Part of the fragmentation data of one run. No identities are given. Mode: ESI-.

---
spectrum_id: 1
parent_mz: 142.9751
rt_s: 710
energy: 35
mz_array: [125.8612, 89.0562, 80.9163, 72.0335, 59.0135]
intensity_array: [2, 2, 5, 2, 100]

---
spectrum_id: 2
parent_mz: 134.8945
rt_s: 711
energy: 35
mz_array: [134.8942, 129.0028, 99.9253, 59.0135]
intensity_array: [100, 16, 35, 40]

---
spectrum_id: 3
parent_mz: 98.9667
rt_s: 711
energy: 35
mz_array: [81.9260, 72.9515, 60.9927, 59.0134]
intensity_array: [33, 27, 100, 79]

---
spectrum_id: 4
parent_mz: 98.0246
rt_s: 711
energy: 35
mz_array: [91.0939, 86.8794, 83.4923, 81.8983, 77.4978, 74.8218, 67.5800, 66.4970, 52.2252]
intensity_array: [92, 92, 85, 100, 91, 93, 92, 88, 89]

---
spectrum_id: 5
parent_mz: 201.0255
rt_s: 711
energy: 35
mz_array: [189.8544, 105.0840, 64.9959, 59.0134]
intensity_array: [26, 30, 24, 100]

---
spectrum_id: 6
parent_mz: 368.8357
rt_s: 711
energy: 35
mz_array: [364.1567, 345.1646, 163.9980, 159.0014, 141.1484, 132.9458, 52.0550, 51.9288]
intensity_array: [70, 76, 72, 69, 76, 100, 60, 74]

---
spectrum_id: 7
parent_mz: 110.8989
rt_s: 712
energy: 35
mz_array: [53.7867, 53.2216]
intensity_array: [100, 98]

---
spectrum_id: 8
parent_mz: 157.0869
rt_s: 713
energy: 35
mz_array: [59.0135]
intensity_array: [100]

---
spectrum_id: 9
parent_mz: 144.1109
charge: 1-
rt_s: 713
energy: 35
mz_array: [113.9849, 99.9254, 82.9910, 61.9879, 51.9531]
intensity_array: [65, 56, 60, 100, 46]

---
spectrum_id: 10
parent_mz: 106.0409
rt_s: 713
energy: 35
mz_array: [106.0406, 90.9462, 65.0141, 62.0184, 60.0167, 59.0135]
intensity_array: [14, 9, 21, 9, 12, 100]

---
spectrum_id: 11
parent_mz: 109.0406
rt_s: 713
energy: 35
mz_array: [106.4115, 97.8466, 97.7187, 83.3882, 75.9660, 70.2673, 53.9463]
intensity_array: [80, 97, 100, 97, 97, 90, 85]

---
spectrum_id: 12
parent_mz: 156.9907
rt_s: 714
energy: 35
mz_array: [59.0135]
intensity_array: [100]

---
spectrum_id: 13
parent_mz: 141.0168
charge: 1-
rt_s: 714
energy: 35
mz_array: [78.9184, 59.0135]
intensity_array: [1, 100]

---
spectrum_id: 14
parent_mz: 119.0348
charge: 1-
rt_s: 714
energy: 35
mz_array: [59.0135]
intensity_array: [100]

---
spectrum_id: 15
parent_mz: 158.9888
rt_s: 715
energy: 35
mz_array: [61.0176, 60.9925, 60.0168, 59.0135, 58.9445, 54.0818, 51.0012]
intensity_array: [5, 1, 2, 100, 2, 2, 2]

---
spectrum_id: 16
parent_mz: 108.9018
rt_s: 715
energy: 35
mz_array: [99.3864, 89.0443, 80.3238, 80.2052, 75.0499, 72.9482, 58.2366, 57.7516, 53.8151]
intensity_array: [85, 76, 81, 82, 100, 78, 74, 75, 74]

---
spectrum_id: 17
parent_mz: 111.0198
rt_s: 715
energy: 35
mz_array: [111.0192, 87.7697, 75.9177, 74.5795, 71.4098, 69.5509, 68.8756, 57.8755, 55.8820]
intensity_array: [100, 55, 63, 64, 58, 53, 55, 53, 69]

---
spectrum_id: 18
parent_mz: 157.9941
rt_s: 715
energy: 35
mz_array: [150.0051, 149.9989, 146.0330, 100.0918, 60.0169, 59.0135]
intensity_array: [2, 3, 2, 2, 32, 100]

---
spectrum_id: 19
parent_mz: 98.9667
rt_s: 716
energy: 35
mz_array: [75.1828, 60.9929, 59.7195, 59.0135, 58.3941]
intensity_array: [23, 100, 20, 45, 21]

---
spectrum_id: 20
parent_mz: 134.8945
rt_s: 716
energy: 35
mz_array: [134.8941, 107.0361, 99.9252, 92.0249, 75.9093, 63.0349, 59.0134, 58.0431]
intensity_array: [100, 20, 54, 18, 16, 17, 50, 16]

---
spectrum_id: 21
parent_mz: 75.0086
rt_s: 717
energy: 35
mz_array: [75.0083, 67.6744, 64.9884, 62.5711, 62.3661, 58.1044, 51.6697]
intensity_array: [100, 43, 40, 46, 37, 37, 40]

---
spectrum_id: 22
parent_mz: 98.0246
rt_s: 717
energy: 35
mz_array: [87.1047, 85.5170, 76.1277, 63.5504]
intensity_array: [90, 99, 95, 100]

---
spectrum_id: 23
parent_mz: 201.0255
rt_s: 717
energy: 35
mz_array: [177.0828, 99.7385, 95.6450, 62.9466, 59.0134, 53.6064]
intensity_array: [24, 20, 30, 23, 100, 20]

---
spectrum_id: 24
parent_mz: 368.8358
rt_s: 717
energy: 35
mz_array: [185.0123, 149.9788, 132.9459, 118.0379, 88.0508]
intensity_array: [63, 71, 100, 56, 68]

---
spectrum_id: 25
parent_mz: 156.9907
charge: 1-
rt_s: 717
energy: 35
mz_array: [59.0135]
intensity_array: [100]

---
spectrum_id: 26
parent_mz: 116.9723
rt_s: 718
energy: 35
mz_array: [99.9251, 96.0748, 76.9479, 75.0084, 73.0291, 59.0134, 51.0800]
intensity_array: [90, 34, 38, 58, 42, 100, 33]

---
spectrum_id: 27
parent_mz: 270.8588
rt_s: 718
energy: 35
mz_array: [249.8371, 96.9389, 75.0660, 59.0134, 54.9113]
intensity_array: [95, 82, 79, 100, 84]

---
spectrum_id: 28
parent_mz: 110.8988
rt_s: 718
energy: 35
mz_array: [104.8448, 93.1706, 80.2666, 78.4467, 78.1116, 74.5493, 71.3456, 69.8130, 59.6010, 50.7846]
intensity_array: [80, 67, 69, 72, 80, 100, 66, 73, 68, 84]

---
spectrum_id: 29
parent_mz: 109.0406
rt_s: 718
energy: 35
mz_array: [92.5890, 77.2753, 75.4529, 60.9598]
intensity_array: [100, 94, 83, 90]

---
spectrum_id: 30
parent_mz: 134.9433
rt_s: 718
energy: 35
mz_array: [99.9253, 89.9299, 59.0134]
intensity_array: [79, 33, 100]

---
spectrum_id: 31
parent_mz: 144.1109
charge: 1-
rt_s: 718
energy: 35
mz_array: [125.9392, 82.9887, 61.9878, 50.9594]
intensity_array: [53, 68, 100, 60]

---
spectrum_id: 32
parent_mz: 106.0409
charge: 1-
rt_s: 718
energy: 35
mz_array: [106.0407, 79.0590, 65.0141, 60.0168, 59.0135]
intensity_array: [9, 7, 15, 15, 100]

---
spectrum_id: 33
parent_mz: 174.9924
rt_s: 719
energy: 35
mz_array: [138.0956, 132.8818, 112.0414, 59.0135]
intensity_array: [20, 21, 23, 100]

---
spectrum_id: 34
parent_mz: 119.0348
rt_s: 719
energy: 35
mz_array: [59.0135]
intensity_array: [100]

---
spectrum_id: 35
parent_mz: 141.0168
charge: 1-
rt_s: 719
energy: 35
mz_array: [78.9184, 59.0135]
intensity_array: [1, 100]

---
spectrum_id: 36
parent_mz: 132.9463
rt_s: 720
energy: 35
mz_array: [96.5125, 95.1194, 61.7629, 59.0135]
intensity_array: [16, 15, 15, 100]

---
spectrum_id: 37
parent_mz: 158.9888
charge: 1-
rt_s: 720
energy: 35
mz_array: [155.1083, 125.0305, 118.8355, 82.0611, 61.0176, 60.0168, 59.0135]
intensity_array: [2, 2, 2, 2, 5, 3, 100]

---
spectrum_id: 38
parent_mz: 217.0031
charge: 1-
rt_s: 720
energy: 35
mz_array: [174.9917, 157.1228, 59.9306, 59.0135]
intensity_array: [35, 9, 7, 100]

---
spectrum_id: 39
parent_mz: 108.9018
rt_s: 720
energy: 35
mz_array: [99.3324, 98.2536, 87.5449, 83.6103, 74.7972, 67.0298, 58.1254]
intensity_array: [63, 58, 75, 60, 64, 100, 64]

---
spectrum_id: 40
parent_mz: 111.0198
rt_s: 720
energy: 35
mz_array: [111.0193, 94.1701, 88.4239, 82.4655, 74.4351, 72.5400, 69.4603, 68.4452, 65.2855, 62.2537, 57.1498, 50.5584]
intensity_array: [100, 64, 58, 59, 51, 60, 61, 68, 55, 62, 64, 71]

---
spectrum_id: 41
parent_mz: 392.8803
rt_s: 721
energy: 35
mz_array: [264.2569, 262.0339, 208.9678, 156.9906, 150.0101, 150.0036, 149.9975, 149.9854, 149.9793, 59.0135, 52.9422, 52.9101]
intensity_array: [21, 20, 20, 34, 28, 35, 23, 29, 22, 100, 17, 17]

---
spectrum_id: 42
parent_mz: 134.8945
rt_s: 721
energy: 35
mz_array: [134.8940, 114.1029, 107.0350, 99.9254, 59.0134, 51.0246]
intensity_array: [100, 18, 20, 26, 57, 19]

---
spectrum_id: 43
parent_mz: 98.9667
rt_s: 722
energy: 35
mz_array: [94.5242, 60.9926, 60.7477, 59.0132]
intensity_array: [20, 100, 25, 36]

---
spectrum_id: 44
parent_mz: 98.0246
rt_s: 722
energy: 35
mz_array: [94.6320, 87.5530, 77.1923, 73.6154, 59.2101, 58.7018, 53.2785]
intensity_array: [86, 100, 79, 90, 80, 81, 98]

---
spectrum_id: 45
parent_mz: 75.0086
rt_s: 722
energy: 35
mz_array: [75.0083, 72.8780, 67.6347, 60.5634, 56.6870]
intensity_array: [100, 45, 48, 51, 47]

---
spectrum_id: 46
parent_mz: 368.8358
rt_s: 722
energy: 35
mz_array: [259.2937, 210.9363, 132.9458, 59.0133]
intensity_array: [47, 49, 57, 100]

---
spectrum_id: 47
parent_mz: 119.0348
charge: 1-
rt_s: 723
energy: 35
mz_array: [59.0135]
intensity_array: [100]

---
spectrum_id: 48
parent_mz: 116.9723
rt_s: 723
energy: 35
mz_array: [109.0750, 106.0676, 99.9254, 75.0083, 73.0291, 65.0563, 59.0134]
intensity_array: [36, 32, 46, 63, 48, 29, 100]

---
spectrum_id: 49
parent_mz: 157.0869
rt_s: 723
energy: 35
mz_array: [59.0135]
intensity_array: [100]

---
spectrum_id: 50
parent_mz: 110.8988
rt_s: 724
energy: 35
mz_array: [75.1023, 64.0439, 58.0362, 54.9873]
intensity_array: [91, 95, 79, 100]

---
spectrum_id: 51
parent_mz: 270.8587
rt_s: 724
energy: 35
mz_array: [214.2068, 206.9157, 180.1347, 148.9323, 59.0134]
intensity_array: [61, 73, 70, 60, 100]

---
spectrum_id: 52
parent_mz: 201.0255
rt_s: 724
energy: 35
mz_array: [171.9647, 112.9971, 107.1412, 65.9418, 59.0135]
intensity_array: [17, 17, 20, 19, 100]

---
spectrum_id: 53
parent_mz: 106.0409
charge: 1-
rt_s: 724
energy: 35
mz_array: [82.4682, 70.2427, 69.5677, 65.0139, 61.3478, 60.0167, 59.0135, 57.1762, 55.8367, 55.8067]
intensity_array: [10, 9, 9, 13, 10, 22, 100, 9, 9, 10]

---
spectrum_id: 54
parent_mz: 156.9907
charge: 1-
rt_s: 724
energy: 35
mz_array: [59.0135]
intensity_array: [100]

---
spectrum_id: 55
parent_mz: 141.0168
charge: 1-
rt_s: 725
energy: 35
mz_array: [78.9185, 59.0135]
intensity_array: [1, 100]

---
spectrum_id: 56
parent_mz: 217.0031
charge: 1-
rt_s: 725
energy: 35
mz_array: [174.9919, 137.0430, 59.0135, 57.8917]
intensity_array: [18, 7, 100, 5]

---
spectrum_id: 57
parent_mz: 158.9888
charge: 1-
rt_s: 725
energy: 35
mz_array: [97.0655, 76.0072, 61.0177, 59.0135]
intensity_array: [2, 1, 4, 100]

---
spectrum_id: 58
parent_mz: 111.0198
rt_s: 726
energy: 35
mz_array: [111.0194, 100.4934, 99.3055, 97.6372, 95.0239, 84.4766, 71.3738, 62.6738]
intensity_array: [100, 34, 31, 40, 34, 32, 32, 37]

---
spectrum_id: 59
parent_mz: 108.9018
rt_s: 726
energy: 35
mz_array: [99.4027, 67.0296, 59.8669, 55.9763]
intensity_array: [87, 96, 92, 100]

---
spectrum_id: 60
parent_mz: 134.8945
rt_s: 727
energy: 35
mz_array: [134.8941, 99.9252, 92.0250, 88.0746, 69.0398, 59.0134, 56.9204]
intensity_array: [100, 26, 17, 14, 13, 36, 16]

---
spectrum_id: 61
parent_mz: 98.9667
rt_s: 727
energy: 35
mz_array: [87.7536, 83.2272, 76.4500, 74.5994, 60.9928, 59.0134, 55.7741, 53.4016, 50.7086]
intensity_array: [21, 22, 19, 18, 100, 37, 21, 20, 23]

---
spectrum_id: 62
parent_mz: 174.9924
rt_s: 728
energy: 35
mz_array: [172.9700, 162.1849, 132.9816, 59.0135]
intensity_array: [17, 18, 18, 100]

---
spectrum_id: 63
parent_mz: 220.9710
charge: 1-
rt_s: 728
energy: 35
mz_array: [166.9835, 150.0033, 149.9841, 78.0278, 73.0478, 59.0135]
intensity_array: [49, 51, 46, 38, 38, 100]

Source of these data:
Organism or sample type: Vibrio cholerae
MS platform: Thermo Fusion Orbitrap
Run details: strain: N16961 background; method: hilic neg; genotype: wild type; material: bacterial cells; sample source: Bacterial origin
Project: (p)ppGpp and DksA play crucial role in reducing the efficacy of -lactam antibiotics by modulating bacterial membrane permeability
